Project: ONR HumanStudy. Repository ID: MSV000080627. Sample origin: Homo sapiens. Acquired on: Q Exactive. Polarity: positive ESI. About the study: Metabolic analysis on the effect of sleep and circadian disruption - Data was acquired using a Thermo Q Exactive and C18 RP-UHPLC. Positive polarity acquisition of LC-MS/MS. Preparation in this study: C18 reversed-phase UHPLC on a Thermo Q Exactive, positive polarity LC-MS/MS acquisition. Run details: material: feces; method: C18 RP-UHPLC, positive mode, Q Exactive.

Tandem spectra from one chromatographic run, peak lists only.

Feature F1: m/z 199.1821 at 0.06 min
55.935  15; 70.958  6; 72.937  3; 74.097  20; 88.968  25; 90.948  8; 100.075  7; 106.979  6; 107.950  10; 125.003  4; 125.961  17; 128.951  100; 129.952  3; 135.945  37; 146.961  79; 147.963  3; 153.956  24; 155.975  10; 158.961  39; 169.050  6; 176.969  6; 176.980  27; 177.956  8; 181.085  3; 194.943  13; 194.991  6; 199.181  8

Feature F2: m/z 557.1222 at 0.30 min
143.019  8; 155.019  6; 161.029  6; 167.019  4; 169.034  14; 173.029  6; 185.029  12; 187.045  16; 199.045  4; 203.037  4; 211.045  7; 213.024  5; 215.016  7; 227.040  10; 231.034  8; 245.050  44; 246.052  9; 247.048  5; 263.061  5; 271.065  7; 275.024  28; 276.026  7; 277.023  4; 287.024  7; 293.035  4; 305.035  4; 305.071  7; 335.045  5; 359.045  5; 365.105  100; 366.109  17; 377.056  9; 395.067  9; 419.065  4; 437.077  8; 557.116  5

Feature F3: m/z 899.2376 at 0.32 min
85.029  6; 143.021  15; 161.031  9; 169.037  19; 173.032  8; 185.032  16; 187.048  24; 189.026  5; 211.047  7; 227.043  8; 229.058  6; 231.037  17; 245.050  100; 246.057  17; 247.051  6; 271.070  23; 275.024  99; 276.030  9; 287.029  23; 293.040  9; 293.073  6; 305.040  16; 305.074  7; 315.057  5; 335.050  14; 359.052  18; 365.108  8; 377.056  33; 378.065  9; 395.067  44; 396.075  7; 437.085  8; 557.119  81; 558.120  35; 559.133  15; 640.844  6

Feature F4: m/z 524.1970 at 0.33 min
119.049  5; 123.044  10; 136.076  58; 137.079  6; 147.044  7; 165.055  71; 166.058  8; 182.081  100; 183.085  12

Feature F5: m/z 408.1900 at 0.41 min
85.028  5; 86.097  4; 106.050  4; 120.081  18; 132.102  7; 149.059  8; 166.086  16; 167.070  100; 168.074  11; 181.086  20; 193.089  5; 211.065  7; 211.096  62; 212.100  8

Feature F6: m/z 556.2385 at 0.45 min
120.081  100; 121.084  9; 131.049  3; 149.060  5; 166.086  99; 167.090  11; 211.096  5

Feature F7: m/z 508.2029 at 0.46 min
120.081  92; 121.084  8; 149.060  4; 151.039  3; 166.086  100; 167.090  10

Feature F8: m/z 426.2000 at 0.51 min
85.029  2; 97.029  3; 115.040  2; 120.081  45; 121.085  4; 122.097  3; 123.045  2; 136.063  3; 152.081  2; 166.086  41; 167.091  6; 170.042  29; 181.052  11; 198.085  15; 201.009  3; 223.109  7; 243.021  3; 251.104  8; 261.029  3; 265.073  2; 269.110  68; 270.117  9; 379.162  2; 381.068  2; 383.195  3; 409.169  65; 410.172  15; 426.195  100

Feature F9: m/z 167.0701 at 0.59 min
78.046  2; 79.054  3; 84.960  61; 93.070  2; 102.970  16; 105.963  4; 107.049  3; 109.065  3; 116.966  4; 120.081  26; 120.981  8; 121.065  3; 121.084  6; 123.044  8; 124.053  3; 125.060  2; 125.986  2; 139.982  3; 141.055  2; 143.997  4; 149.060  3; 151.039  2; 152.047  3; 167.070  100

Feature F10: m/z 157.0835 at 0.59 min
53.939  4; 55.935  52; 56.965  5; 70.065  8; 70.958  3; 71.049  5; 72.937  10; 88.968  16; 90.948  12; 97.008  17; 97.028  14; 97.065  15; 105.935  4; 106.992  21; 107.950  11; 108.958  4; 110.071  4; 111.044  3; 111.080  4; 112.076  9; 113.060  8; 113.963  3; 115.964  5; 125.003  54; 125.961  17; 126.955  5; 128.951  62; 133.950  4; 135.945  32; 139.076  3; 141.054  4; 141.091  4; 144.966  4; 146.961  50; 153.956  25; 157.083  100

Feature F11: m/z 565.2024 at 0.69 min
146.060  16; 188.071  100; 189.074  13; 205.097  28; 206.101  4

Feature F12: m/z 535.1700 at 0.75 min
63.086  3; 146.062  18; 175.038  6; 188.071  100; 189.076  14; 205.097  27; 251.233  3

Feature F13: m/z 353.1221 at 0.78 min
51.015  3; 107.958  5; 115.115  4; 125.097  5; 127.040  4; 183.099  31; 205.051  5; 306.883  4; 323.077  6; 353.121  100

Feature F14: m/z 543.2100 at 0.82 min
143.108  3; 183.102  16; 185.044  9; 221.044  4; 383.094  100; 384.099  20

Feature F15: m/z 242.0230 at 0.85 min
55.935  5; 56.966  6; 72.937  5; 84.960  6; 88.968  4; 90.947  6; 102.091  7; 107.086  3; 125.096  8; 155.072  6; 159.033  4; 181.053  6; 199.064  70; 217.075  100; 225.041  4; 227.059  20; 235.085  7

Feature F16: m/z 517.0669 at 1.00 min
123.046  4; 210.973  4; 222.972  4; 223.980  4; 237.956  7; 252.979  6; 264.979  10; 265.986  13; 266.997  4; 277.987  6; 301.991  4; 314.994  9; 316.002  8; 325.005  5; 334.019  6; 338.014  5; 343.959  5; 343.997  100; 345.001  31; 362.008  15; 363.020  5; 476.041  7; 494.061  4

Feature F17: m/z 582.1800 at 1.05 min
123.046  8; 139.039  7; 151.039  23; 163.041  4; 181.052  4; 193.052  4; 303.053  5; 303.085  100; 304.089  16

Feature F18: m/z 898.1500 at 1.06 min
123.045  6; 139.041  6; 224.081  4; 264.980  8; 265.987  7; 276.335  4; 325.006  16; 343.998  100; 345.008  25; 362.014  7; 386.015  4; 476.046  6

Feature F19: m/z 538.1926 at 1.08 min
123.044  6; 139.039  4; 151.039  23; 181.049  3; 303.085  100; 304.089  21

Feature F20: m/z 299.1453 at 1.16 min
57.071  60; 69.071  80; 70.066  53; 70.883  43; 71.086  79; 73.029  68; 81.070  88; 83.050  51; 83.086  71; 87.045  44; 95.050  97; 95.086  99; 97.029  58; 99.045  74; 100.113  98; 112.932  42; 129.943  43; 137.060  55; 139.041  100; 148.824  47; 149.097  51; 167.072  69; 179.071  83; 226.957  59; 281.139  90

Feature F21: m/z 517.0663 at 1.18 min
139.039  4; 210.969  4; 223.976  4; 237.956  8; 252.983  6; 264.979  10; 265.986  13; 266.993  4; 277.991  5; 314.994  8; 316.002  8; 325.000  8; 334.012  6; 338.009  4; 343.939  3; 343.997  100; 345.001  29; 346.012  3; 362.008  13; 363.014  5; 476.040  8; 494.055  4

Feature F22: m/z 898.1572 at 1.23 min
123.045  9; 139.040  3; 252.982  7; 264.983  11; 265.990  8; 277.989  3; 315.000  8; 325.000  13; 343.997  100; 345.002  26; 346.014  3; 362.014  10; 363.021  4; 476.049  9

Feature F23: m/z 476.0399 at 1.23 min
123.046  5; 139.040  11; 190.195  3; 193.052  4; 194.976  3; 223.978  6; 235.133  4; 237.959  11; 252.982  5; 264.983  12; 265.987  9; 266.996  5; 277.989  6; 279.089  12; 314.997  5; 316.003  4; 317.010  4; 325.007  4; 334.017  5; 343.997  100; 345.001  28; 346.005  4; 362.014  15; 363.017  3

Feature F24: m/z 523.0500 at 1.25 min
85.029  3; 123.044  44; 139.039  42; 147.045  3; 151.039  22; 165.057  11; 181.052  5; 186.972  10; 194.975  4; 210.972  14; 212.986  5; 228.982  4; 238.966  4; 248.986  3; 252.979  25; 256.976  4; 264.979  25; 265.985  4; 266.997  8; 291.090  20; 301.990  5; 303.085  100; 304.092  3; 317.012  5; 325.001  20; 327.001  10; 345.006  40; 346.015  10; 363.017  18

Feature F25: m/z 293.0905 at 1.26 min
120.081  8; 123.044  49; 124.047  38; 125.049  6; 139.039  100; 140.042  75; 141.044  17; 147.044  13; 148.047  15; 161.059  3; 162.063  4; 165.054  11; 166.058  16; 166.086  5; 167.059  3; 180.074  3; 207.065  4; 208.068  9; 209.070  4; 293.094  4

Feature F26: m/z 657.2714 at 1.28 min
139.040  5; 169.060  7; 279.134  6; 280.120  5; 297.109  4; 297.141  100; 298.144  16; 383.132  15

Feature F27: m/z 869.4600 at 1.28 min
53.935  4; 59.058  4; 67.048  5; 130.960  6; 139.041  20; 204.980  5; 218.260  6; 278.810  6; 334.095  5; 445.109  88; 446.114  100; 447.115  83; 516.366  6; 748.724  6

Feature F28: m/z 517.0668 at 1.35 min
123.045  3; 194.976  3; 223.978  3; 237.958  4; 252.981  4; 264.984  8; 265.991  11; 266.997  4; 277.990  7; 314.997  3; 316.007  7; 325.005  8; 334.017  8; 338.012  3; 343.997  100; 345.002  26; 362.007  15; 363.017  4; 476.050  10; 477.052  3

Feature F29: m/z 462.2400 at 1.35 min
69.034  4; 85.029  5; 123.081  4; 135.080  9; 159.082  5; 161.098  7; 175.076  13; 175.114  5; 181.051  4; 187.115  8; 199.115  6; 201.129  4; 203.107  15; 211.115  7; 217.125  8; 229.122  10; 235.135  4; 247.133  35; 248.139  5; 265.117  5; 265.143  100; 266.146  18

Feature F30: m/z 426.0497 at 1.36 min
85.029  6; 123.045  15; 135.082  6; 139.041  29; 140.042  11; 141.046  7; 165.056  3; 175.078  7; 181.051  5; 194.976  3; 203.110  7; 223.097  3; 223.977  14; 225.110  16; 237.956  31; 241.987  10; 246.992  63; 247.137  10; 247.999  8; 265.003  14; 265.143  21; 292.093  3; 293.095  3; 315.000  9; 316.004  3; 343.959  5; 343.997  100; 345.001  20; 385.027  4; 403.039  6

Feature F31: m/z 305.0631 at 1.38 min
85.029  3; 123.044  100; 124.048  4; 125.024  9; 135.044  12; 139.039  32; 139.077  4; 143.036  16; 151.041  8; 155.034  99; 156.039  8; 163.039  67; 164.046  13; 167.036  8; 181.052  9; 187.041  4; 263.904  12; 289.069  18

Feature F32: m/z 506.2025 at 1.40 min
72.081  17; 123.045  8; 139.041  8; 151.041  17; 181.051  4; 303.085  100; 304.088  22

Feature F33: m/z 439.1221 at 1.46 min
111.045  3; 123.045  3; 127.040  3; 135.046  3; 137.025  11; 139.039  100; 140.044  8; 151.039  10; 289.040  3; 289.070  61; 290.073  12; 307.081  8

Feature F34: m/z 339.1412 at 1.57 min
90.965  2; 97.029  3; 123.044  14; 135.082  2; 139.051  4; 179.071  3; 185.083  4; 187.076  2; 239.091  4; 279.123  2; 315.886  3; 321.098  3; 321.136  8; 323.150  3; 339.141  100

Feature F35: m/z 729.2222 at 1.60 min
91.925  3; 295.109  3; 369.115  70; 370.124  11; 383.095  100; 384.105  16; 385.114  5; 400.841  3

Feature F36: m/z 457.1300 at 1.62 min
87.045  3; 113.022  3; 137.061  3; 147.046  6; 156.151  3; 167.072  6; 179.072  4; 219.020  5; 278.164  5; 287.084  4; 306.134  9; 310.273  3; 413.117  6; 457.130  100

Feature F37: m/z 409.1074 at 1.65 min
85.029  5; 124.039  10; 125.060  27; 127.040  7; 136.064  7; 149.061  8; 151.039  15; 153.055  8; 165.055  10; 167.070  11; 177.055  14; 185.042  10; 195.068  8; 213.079  12; 231.065  9; 247.060  7; 249.075  19; 278.160  100; 409.110  77

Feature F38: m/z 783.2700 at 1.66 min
185.082  10; 194.785  3; 209.083  4; 234.089  3; 235.096  6; 307.119  7; 397.146  100; 398.157  14; 501.168  18; 557.590  3; 652.969  3; 694.618  3

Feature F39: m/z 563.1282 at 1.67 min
98.975  14; 116.987  10; 128.987  10; 130.051  12; 143.002  18; 151.041  13; 158.996  45; 161.014  14; 163.041  12; 167.070  16; 170.996  17; 177.007  31; 185.012  21; 189.007  19; 201.010  24; 203.026  12; 219.017  58; 237.028  39; 249.115  11; 259.048  16; 280.029  9; 280.085  17; 283.052  12; 287.049  9; 295.048  21; 301.059  14; 303.087  8; 313.057  21; 351.065  8; 385.088  10; 403.090  33; 404.100  8; 427.091  25; 517.123  100; 518.126  27; 535.145  9

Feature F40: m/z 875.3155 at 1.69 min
185.081  8; 235.097  3; 397.146  29; 398.150  6; 501.053  3; 501.158  100; 502.161  25; 503.172  4
